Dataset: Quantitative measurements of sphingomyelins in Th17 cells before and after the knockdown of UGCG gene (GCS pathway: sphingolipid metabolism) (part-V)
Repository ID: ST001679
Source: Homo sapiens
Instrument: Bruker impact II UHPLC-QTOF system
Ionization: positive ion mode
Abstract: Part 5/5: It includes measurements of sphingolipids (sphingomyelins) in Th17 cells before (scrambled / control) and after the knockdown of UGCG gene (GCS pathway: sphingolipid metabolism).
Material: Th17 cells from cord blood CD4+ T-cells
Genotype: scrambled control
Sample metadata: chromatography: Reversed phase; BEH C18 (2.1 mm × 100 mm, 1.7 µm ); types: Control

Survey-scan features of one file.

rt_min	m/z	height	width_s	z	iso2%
3.14	559.090	1.6e3	3	1	52
3.14	230.210	1.2e3	9	-	-
3.14	528.241	1.1e3	7	-	-
3.14	382.236	6.3e3	4	1	-
3.15	398.210	5.5e3	5	1	-
3.15	468.052	4.1e3	4	1	50
3.15	399.355	3.3e3	5	1	-
3.15	228.230	3.1e3	6	1	-
3.15	318.207	2.5e3	5	1	-
3.15	636.476	2.0e3	5	2	-
3.15	502.084	2.0e3	5	-	-
3.15	503.081	1.5e3	5	-	-
3.15	400.224	1.5e3	5	-	-
3.15	426.277	1.1e3	23	-	-
3.15	426.322	1.1e3	13	2	-
3.15	364.340	1.1e3	5	-	-
3.16	437.311	5.3e3	5	1	15
3.16	746.558	5.0e3	12	1	15
3.16	501.083	3.7e3	5	-	-
3.16	371.099	3.6e3	5	1	22
3.16	790.584	3.4e3	11	1	12
3.16	496.381	3.2e3	6	1	-
3.16	452.355	3.0e3	6	1	15
3.16	445.117	2.9e3	5	1	31
3.16	421.338	2.5e3	6	1	-
3.16	485.109	1.7e3	5	-	-
3.16	299.256	1.6e3	14	-	-
3.16	299.059	1.2e3	6	-	-
3.17	321.204	6.1e3	4	1	-
3.17	359.159	6.0e3	4	1	14
3.17	446.234	4.3e3	6	1	11
3.17	462.207	3.3e3	4	-	-
3.17	487.207	1.6e3	4	-	-
3.17	298.253	1.5e3	6	-	-
3.17	547.208	1.3e3	6	-	-
3.17	347.313	1.2e3	5	-	-
3.17	524.373	1.1e3	3	1	-
3.17	485.287	9.8e2	4	1	-
3.18	424.252	4.9e3	5	1	-
3.18	343.185	4.8e3	4	1	-
